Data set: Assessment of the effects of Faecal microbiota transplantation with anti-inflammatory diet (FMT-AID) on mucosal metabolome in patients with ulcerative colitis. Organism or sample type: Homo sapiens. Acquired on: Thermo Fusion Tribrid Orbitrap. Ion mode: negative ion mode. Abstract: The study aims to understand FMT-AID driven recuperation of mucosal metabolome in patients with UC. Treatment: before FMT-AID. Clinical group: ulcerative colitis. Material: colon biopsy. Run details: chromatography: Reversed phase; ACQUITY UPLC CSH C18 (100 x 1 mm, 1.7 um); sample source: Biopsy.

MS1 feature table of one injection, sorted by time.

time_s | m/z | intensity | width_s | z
709 | 470.1977 | 9.4e3 | 9 | -
711 | 552.3673 | 9.1e4 | 12 | 1
711 | 254.6231 | 6.7e4 | 25 | 2
711 | 322.8869 | 6.4e4 | 32 | -
711 | 393.1719 | 6.3e4 | 36 | -
711 | 243.9470 | 3.2e4 | 43 | -
711 | 262.9119 | 2.9e4 | 41 | -
711 | 336.1597 | 2.8e4 | 39 | -
711 | 324.8825 | 2.6e4 | 27 | -
711 | 160.9767 | 2.5e4 | 48 | -
711 | 188.9863 | 1.6e4 | 68 | -
711 | 518.2868 | 1.6e4 | 16 | -
711 | 130.9410 | 1.6e4 | 75 | -
711 | 414.8898 | 1.6e4 | 34 | -
711 | 570.8470 | 1.5e4 | 37 | -
711 | 415.2163 | 1.3e4 | 27 | -
711 | 567.3000 | 1.3e4 | 41 | -
711 | 355.1588 | 9.6e3 | 20 | -
712 | 440.8890 | 8.3e4 | 39 | -
712 | 260.9164 | 6.3e4 | 45 | -
712 | 302.6336 | 5.0e4 | 23 | 2
712 | 365.1405 | 2.6e4 | 34 | -
712 | 148.9389 | 2.1e4 | 43 | -
712 | 260.0317 | 1.9e4 | 48 | -
712 | 114.9491 | 1.1e4 | 16 | -
714 | 113.9261 | 1.2e5 | 75 | -
714 | 98.9390 | 1.1e5 | 73 | -
714 | 510.2532 | 8.5e4 | 48 | -
714 | 102.9318 | 7.9e4 | 69 | -
714 | 328.9038 | 4.6e4 | 43 | -
714 | 464.3147 | 4.2e4 | 14 | -
714 | 390.8743 | 3.8e4 | 32 | -
714 | 574.4230 | 3.0e4 | 14 | -
714 | 528.2636 | 2.6e4 | 41 | -
714 | 419.2397 | 2.6e4 | 16 | -
714 | 502.8595 | 1.8e4 | 27 | -
714 | 174.9601 | 1.4e4 | 21 | -
714 | 474.1923 | 1.3e4 | 21 | -
714 | 257.9191 | 1.2e4 | 43 | -
714 | 244.9478 | 1.2e4 | 34 | -
714 | 117.9362 | 1.2e4 | 52 | -
716 | 146.9232 | 9.8e4 | 29 | -
716 | 194.9243 | 7.5e4 | 50 | -
716 | 355.1675 | 2.5e4 | 41 | -
716 | 458.8618 | 2.3e4 | 32 | -
716 | 100.9224 | 2.0e4 | 69 | -
716 | 130.9277 | 1.9e4 | 139 | -
716 | 115.9069 | 1.9e4 | 125 | -
716 | 434.8720 | 1.7e4 | 32 | -
716 | 330.8993 | 1.6e4 | 43 | -
716 | 565.2841 | 1.4e4 | 32 | -
716 | 243.0334 | 1.4e4 | 43 | -
716 | 174.9308 | 1.3e4 | 57 | -
716 | 196.9219 | 1.1e4 | 25 | -
716 | 482.8775 | 1.1e4 | 27 | -
718 | 148.9187 | 4.4e4 | 50 | -
718 | 102.9333 | 3.4e4 | 45 | -
718 | 328.8807 | 3.3e4 | 14 | -
718 | 332.8765 | 1.3e4 | 7 | -
718 | 336.6617 | 1.1e4 | 25 | -
718 | 68.9956 | 1.1e4 | 21 | -
718 | 83.9307 | 9.9e3 | 20 | -
720 | 198.9227 | 1.1e5 | 12 | -
720 | 154.9327 | 8.3e4 | 14 | -
720 | 180.8620 | 8.1e4 | 16 | -
720 | 134.8751 | 6.2e4 | 14 | -
720 | 200.9196 | 5.9e4 | 14 | -
720 | 266.9103 | 5.6e4 | 16 | -
720 | 133.9234 | 5.6e4 | 77 | -
720 | 156.9296 | 4.7e4 | 16 | -
720 | 188.8938 | 4.3e4 | 12 | -
720 | 202.9184 | 4.1e4 | 12 | -
720 | 190.8908 | 4.0e4 | 12 | -
720 | 110.9429 | 3.6e4 | 14 | -
720 | 268.9071 | 3.4e4 | 14 | -
720 | 144.9039 | 3.1e4 | 12 | -
720 | 146.9009 | 2.6e4 | 12 | -
720 | 270.9059 | 2.0e4 | 12 | -
720 | 130.9602 | 1.8e4 | 61 | -
720 | 100.9445 | 1.8e4 | 84 | -
720 | 115.9234 | 1.8e4 | 30 | -
720 | 402.8851 | 1.7e4 | 12 | -
720 | 115.9341 | 1.7e4 | 73 | -
720 | 396.8682 | 1.7e4 | 11 | -
720 | 184.8579 | 1.6e4 | 12 | -
720 | 336.8946 | 1.5e4 | 11 | -
720 | 114.9385 | 1.4e4 | 9 | -
720 | 136.8944 | 1.3e4 | 57 | -
720 | 159.9468 | 1.3e4 | 46 | -
720 | 172.9579 | 1.2e4 | 12 | -
720 | 526.8490 | 1.1e4 | 34 | -
720 | 445.2389 | 9.2e3 | 14 | -
721 | 170.8332 | 1.1e5 | 41 | -
721 | 178.8650 | 6.6e4 | 14 | -
721 | 136.8721 | 5.7e4 | 16 | -
721 | 158.9284 | 3.2e4 | 12 | -
721 | 166.9941 | 3.1e4 | 27 | -
721 | 182.8588 | 2.7e4 | 14 | -
721 | 138.8691 | 2.7e4 | 12 | -
721 | 334.8977 | 2.5e4 | 16 | -
721 | 256.8814 | 2.3e4 | 11 | -
721 | 182.8609 | 2.1e4 | 12 | -
721 | 112.9398 | 2.0e4 | 12 | -
721 | 138.8707 | 1.9e4 | 12 | -
721 | 258.8784 | 1.9e4 | 11 | -
721 | 330.8777 | 1.9e4 | 14 | -
721 | 344.1571 | 1.5e4 | 27 | -
721 | 192.8898 | 1.3e4 | 7 | -
721 | 500.2783 | 1.2e4 | 18 | -
721 | 204.9812 | 1.2e4 | 27 | -
721 | 187.9418 | 1.1e4 | 78 | -
721 | 257.0491 | 1.1e4 | 29 | -
723 | 260.9023 | 3.5e4 | 52 | -
723 | 91.0128 | 3.2e4 | 12 | -
723 | 174.8290 | 2.4e4 | 34 | -
723 | 172.8320 | 2.3e4 | 34 | -
723 | 90.9948 | 1.9e4 | 18 | -
723 | 182.9000 | 1.8e4 | 43 | -
723 | 606.2749 | 1.3e4 | 21 | -
723 | 174.9524 | 1.1e4 | 12 | -
723 | 126.9791 | 8.3e3 | 14 | -
723 | 233.0671 | 8.1e3 | 16 | -
725 | 168.8362 | 7.1e4 | 44 | -
725 | 154.9741 | 5.6e4 | 36 | -
725 | 172.8302 | 5.4e4 | 41 | -
725 | 198.9316 | 4.5e4 | 41 | -
725 | 508.8765 | 4.0e4 | 45 | -
725 | 396.8912 | 2.1e4 | 46 | -
725 | 204.9566 | 1.6e4 | 30 | -
725 | 216.9766 | 1.2e4 | 18 | -
725 | 250.8876 | 1.0e4 | 34 | -
725 | 193.0718 | 9.7e3 | 32 | -
725 | 421.2539 | 9.6e3 | 41 | -
727 | 244.9716 | 5.0e4 | 21 | -
727 | 185.0383 | 3.3e4 | 27 | -
727 | 246.0750 | 3.2e4 | 23 | -
727 | 130.9470 | 1.7e4 | 32 | -
727 | 315.1274 | 1.7e4 | 25 | -
727 | 515.1529 | 1.7e4 | 37 | -
727 | 287.6119 | 1.5e4 | 23 | -
727 | 266.9192 | 1.4e4 | 25 | -
727 | 236.0255 | 1.1e4 | 12 | -
727 | 314.0554 | 1.1e4 | 27 | -
727 | 464.8786 | 9.6e3 | 18 | -
727 | 318.8753 | 8.2e3 | 14 | -
727 | 124.8944 | 7.9e3 | 18 | -
727 | 122.9754 | 6.7e3 | 30 | -
728 | 270.9710 | 4.5e4 | 21 | -
728 | 294.9537 | 2.3e4 | 23 | -
728 | 328.8896 | 1.8e4 | 30 | -
728 | 334.9691 | 1.1e4 | 12 | -
728 | 256.9916 | 1.1e4 | 12 | -
730 | 230.9559 | 8.3e4 | 36 | -
730 | 152.9784 | 6.9e4 | 46 | -
730 | 192.9934 | 6.5e4 | 28 | -
730 | 242.9759 | 4.2e4 | 23 | -
730 | 231.0516 | 3.7e4 | 23 | 2
730 | 514.8935 | 3.2e4 | 46 | -
730 | 576.8641 | 2.5e4 | 46 | -
730 | 320.9533 | 2.3e4 | 20 | -
730 | 644.8516 | 1.3e4 | 46 | -
730 | 430.8602 | 1.3e4 | 44 | -
730 | 308.9164 | 1.2e4 | 32 | -
730 | 638.8347 | 9.6e3 | 28 | -
730 | 224.0620 | 8.9e3 | 12 | -
732 | 202.9970 | 6.5e4 | 30 | 2
732 | 267.0440 | 6.1e4 | 27 | -
732 | 266.0362 | 4.2e4 | 28 | 2
732 | 238.9318 | 3.5e4 | 80 | -
732 | 240.0807 | 2.4e4 | 135 | -
732 | 233.0573 | 2.1e4 | 36 | -
732 | 582.8810 | 1.6e4 | 28 | -
732 | 258.0205 | 1.5e4 | 30 | -
732 | 327.9213 | 1.4e4 | 28 | -
732 | 174.9603 | 1.2e4 | 27 | -
732 | 202.9610 | 1.2e4 | 39 | -
732 | 164.9985 | 1.2e4 | 21 | -
732 | 504.8647 | 1.2e4 | 55 | -
732 | 456.8619 | 8.8e3 | 32 | -
732 | 184.9503 | 8.5e3 | 18 | -
734 | 150.9828 | 2.7e4 | 48 | -
734 | 266.0180 | 1.8e4 | 30 | -
734 | 436.8771 | 1.6e4 | 53 | -
734 | 374.9066 | 1.5e4 | 52 | -
734 | 297.0363 | 1.4e4 | 30 | -
734 | 266.0531 | 1.2e4 | 23 | -
734 | 370.8868 | 1.2e4 | 80 | -
734 | 116.9146 | 1.1e4 | 48 | -
734 | 251.0309 | 1.1e4 | 9 | -
734 | 208.9215 | 1.0e4 | 16 | -
734 | 247.0647 | 9.3e3 | 16 | -
734 | 334.9067 | 9.1e3 | 16 | -
734 | 282.0291 | 8.3e3 | 25 | -
734 | 136.9322 | 7.0e3 | 50 | -
734 | 181.9766 | 6.9e3 | 20 | -
736 | 140.9860 | 9.0e4 | 53 | -
736 | 215.9218 | 7.0e4 | 30 | -
736 | 368.8898 | 3.1e4 | 71 | -
736 | 306.9193 | 2.8e4 | 60 | -
736 | 280.9380 | 1.5e4 | 25 | -
